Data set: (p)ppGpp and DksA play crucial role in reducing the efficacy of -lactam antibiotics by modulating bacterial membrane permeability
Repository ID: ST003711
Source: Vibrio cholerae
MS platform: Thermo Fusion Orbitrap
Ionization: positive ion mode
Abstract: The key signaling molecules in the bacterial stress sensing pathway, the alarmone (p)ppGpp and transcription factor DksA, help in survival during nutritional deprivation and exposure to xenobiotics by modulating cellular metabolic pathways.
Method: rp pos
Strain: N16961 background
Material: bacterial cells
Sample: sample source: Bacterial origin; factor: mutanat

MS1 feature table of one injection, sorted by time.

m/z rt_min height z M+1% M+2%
255.1956 7.70 5.0e3 - - -
213.1484 7.70 4.9e3 - - -
237.1853 7.70 4.4e3 - - -
179.1043 7.70 4.3e3 - - -
167.0227 7.72 4.5e3 - - -
155.0295 7.75 2.9e4 - - -
431.5651 7.75 1.8e4 2 34 -
374.2287 7.75 1.4e4 - - -
175.0965 7.75 6.7e3 - - -
151.0752 7.75 6.5e3 - - -
205.1223 7.75 4.8e3 - - -
164.1363 7.75 4.8e3 - - -
251.2007 7.75 3.3e3 - - -
197.0785 7.78 3.3e4 - - -
547.3325 7.78 3.3e4 - - -
183.0628 7.78 2.5e4 - - -
277.2651 7.78 1.2e4 - - -
394.1973 7.78 1.1e4 - - -
203.1278 7.78 9.2e3 - - -
427.2918 7.78 6.6e3 - - -
172.9787 7.78 5.7e3 - - -
112.0758 7.78 4.2e3 - - -
453.3436 7.81 2.9e4 - - -
475.3256 7.81 2.6e4 - - -
187.0713 7.81 3.6e3 - - -
177.1122 7.84 1.9e4 - - -
169.0858 7.84 7.9e3 - - -
128.1071 7.84 6.2e3 - - -
606.3380 7.84 6.0e3 - - -
136.0757 7.84 5.0e3 - - -
209.0784 7.84 4.6e3 - - -
279.2724 7.84 4.5e3 - - -
229.1436 7.84 4.3e3 - - -
123.0918 7.84 4.1e3 - - -
203.0591 7.84 4.0e3 - - -
160.0968 7.84 3.5e3 - - -
176.9845 7.84 3.4e3 - - -
131.1067 7.87 9.9e3 - - -
218.0280 7.87 9.8e3 - - -
129.0544 7.87 5.7e3 - - -
195.1226 7.87 4.7e3 - - -
335.8806 7.87 4.3e3 - - -
150.0155 7.87 4.2e3 - - -
591.3589 7.90 2.4e4 - - -
674.8594 7.90 2.4e4 - - -
148.9757 7.90 1.8e4 - - -
193.0835 7.90 1.6e4 - - -
122.0094 7.90 7.9e3 - - -
175.1329 7.90 7.2e3 - - -
195.0628 7.90 6.8e3 - - -
192.9444 7.90 6.2e3 - - -
155.0703 7.90 5.9e3 - - -
212.0530 7.90 4.8e3 - - -
137.0595 7.90 4.8e3 - - -
103.0064 7.90 4.3e3 - - -
393.2977 7.90 3.9e3 - - -
167.0703 7.93 5.8e3 - - -
122.0894 7.93 4.5e3 - - -
449.3602 7.93 4.5e3 - - -
104.0707 7.93 4.2e3 - - -
209.1173 7.93 3.9e3 - - -
153.0522 7.93 3.1e3 - - -
207.0992 7.96 2.3e4 - - -
167.1066 7.96 2.0e4 - - -
171.1015 7.96 1.2e4 - - -
205.0858 7.96 1.1e4 - - -
538.6479 7.96 1.1e4 - - -
185.1173 7.96 9.7e3 - - -
189.0887 7.96 5.5e3 - - -
147.0139 7.96 5.0e3 - - -
691.3935 7.99 2.4e4 - - -
635.3849 7.99 2.1e4 - - -
247.0941 7.99 1.9e4 - - -
378.2388 7.99 1.8e4 - - -
225.1117 7.99 1.1e4 - - -
293.0996 7.99 9.6e3 - - -
341.1572 7.99 6.5e3 - - -
201.1121 7.99 4.5e3 - - -
329.1572 8.02 1.0e4 - - -
72.0445 8.02 8.5e3 - - -
185.0805 8.02 8.0e3 - - -
211.0940 8.02 7.3e3 - - -
239.1278 8.02 5.6e3 - - -
133.9588 8.02 4.8e3 - - -
177.0317 8.02 4.6e3 - - -
141.0910 8.05 2.0e4 - - -
358.2701 8.08 1.4e4 - - -
347.2041 8.08 1.1e4 - - -
227.1643 8.08 5.1e3 - - -
207.1016 8.08 4.9e3 - - -
217.8672 8.08 4.5e3 - - -
253.2526 8.11 6.2e3 - - -
165.9255 8.11 5.6e3 - - -
149.1325 8.11 5.4e3 - - -
187.0965 8.11 4.1e3 - - -
299.1490 8.14 1.8e4 - - -
181.0835 8.14 1.1e4 - - -
229.1411 8.14 9.9e3 - - -
206.0668 8.14 5.0e3 - - -
163.1118 8.14 4.7e3 - - -
441.3073 8.17 2.0e4 - - -
199.1311 8.17 1.2e4 - - -
365.1055 8.17 5.0e3 - - -
251.1853 8.20 3.3e4 1 20 -
164.1046 8.20 1.9e4 - - -
183.1016 8.20 1.4e4 - - -
244.2271 8.20 1.0e4 - - -
319.1289 8.20 7.4e3 - - -
159.1016 8.20 5.7e3 - - -
158.0125 8.20 4.7e3 - - -
237.1101 8.20 4.6e3 - - -
102.0093 8.20 4.2e3 - - -
161.9696 8.20 4.2e3 - - -
255.1955 8.20 4.1e3 - - -
181.0859 8.23 5.7e3 - - -
247.0853 8.26 3.1e4 - - -
229.0505 8.26 2.5e4 - - -
273.1672 8.26 2.1e4 - - -
273.0733 8.26 1.2e4 - - -
567.2992 8.26 1.1e4 - - -
207.0685 8.26 9.9e3 - - -
250.2013 8.26 6.2e3 - - -
221.1165 8.26 4.7e3 - - -
180.1594 8.29 2.6e4 - - -
586.8343 8.29 1.2e4 - - -
189.0887 8.29 8.5e3 - - -
93.0700 8.29 5.0e3 - - -
279.2724 8.29 4.9e3 - - -
191.1043 8.32 3.3e4 - - -
223.0940 8.32 3.0e4 - - -
151.1118 8.32 3.0e4 - - -
123.1169 8.32 2.9e4 - - -
133.1013 8.32 1.4e4 - - -
269.2115 8.32 1.4e4 - - -
107.0856 8.32 1.3e4 - - -
589.3125 8.32 1.1e4 - - -
611.3254 8.32 9.5e3 - - -
201.1122 8.32 7.2e3 - - -
277.1047 8.32 6.1e3 - - -
137.0596 8.32 6.0e3 - - -
226.1591 8.32 5.9e3 - - -
103.0061 8.32 4.4e3 - - -
129.0303 8.35 2.2e4 - - -
205.9877 8.35 1.9e4 - - -
163.0605 8.35 1.5e4 - - -
171.1016 8.35 1.2e4 - - -
290.2691 8.35 9.5e3 - - -
611.3560 8.35 9.3e3 - - -
229.1799 8.35 5.3e3 - - -
211.1329 8.37 3.2e4 - - -
203.1278 8.37 2.2e4 - - -
189.1122 8.37 2.2e4 - - -
181.0711 8.37 1.6e4 - - -
209.1173 8.37 1.3e4 - - -
655.3515 8.37 1.1e4 - - -
633.3381 8.37 8.1e3 - - -
633.3694 8.37 8.0e3 - - -
319.1416 8.37 6.0e3 - - -
317.2436 8.37 5.3e3 - - -
167.0685 8.37 4.2e3 - - -
172.1413 8.37 3.6e3 - - -
136.0216 8.40 2.3e4 - - -
652.8738 8.40 1.1e4 - - -
173.1173 8.40 9.3e3 - - -
189.0374 8.40 5.9e3 - - -
195.0652 8.43 2.2e4 - - -
195.0992 8.43 2.1e4 - - -
333.1447 8.43 9.5e3 - - -
143.9969 8.43 6.8e3 - - -
229.1411 8.46 1.4e4 - - -
166.0356 8.46 1.1e4 - - -
159.9823 8.46 1.0e4 - - -
207.1591 8.46 9.8e3 - - -
247.0941 8.46 7.1e3 - - -
161.9696 8.46 5.9e3 - - -
284.2277 8.49 3.4e4 - - -
185.0573 8.49 3.4e4 - - -
180.0512 8.49 2.6e4 - - -
104.9635 8.49 2.3e4 - - -
467.5938 8.49 2.0e4 - - -
225.1476 8.49 6.2e3 - - -
165.9879 8.49 5.1e3 - - -
289.1047 8.49 5.1e3 - - -
195.1016 8.49 4.8e3 - - -
212.0530 8.49 4.7e3 - - -
141.9587 8.52 3.3e4 - - -
243.0992 8.52 8.3e3 - - -
140.9401 8.52 5.4e3 - - -
299.1262 8.52 4.5e3 - - -
996.5011 8.55 2.6e4 3 134 -
202.0331 8.55 1.6e4 - - -
140.9525 8.55 1.2e4 - - -
109.0761 8.55 9.0e3 - - -
249.1488 8.55 9.0e3 - - -
116.0529 8.55 6.6e3 - - -
144.9482 8.55 6.1e3 - - -
127.9794 8.55 6.1e3 - - -
177.0886 8.55 6.1e3 - - -
225.1850 8.55 5.7e3 - - -
243.1955 8.55 4.5e3 - - -
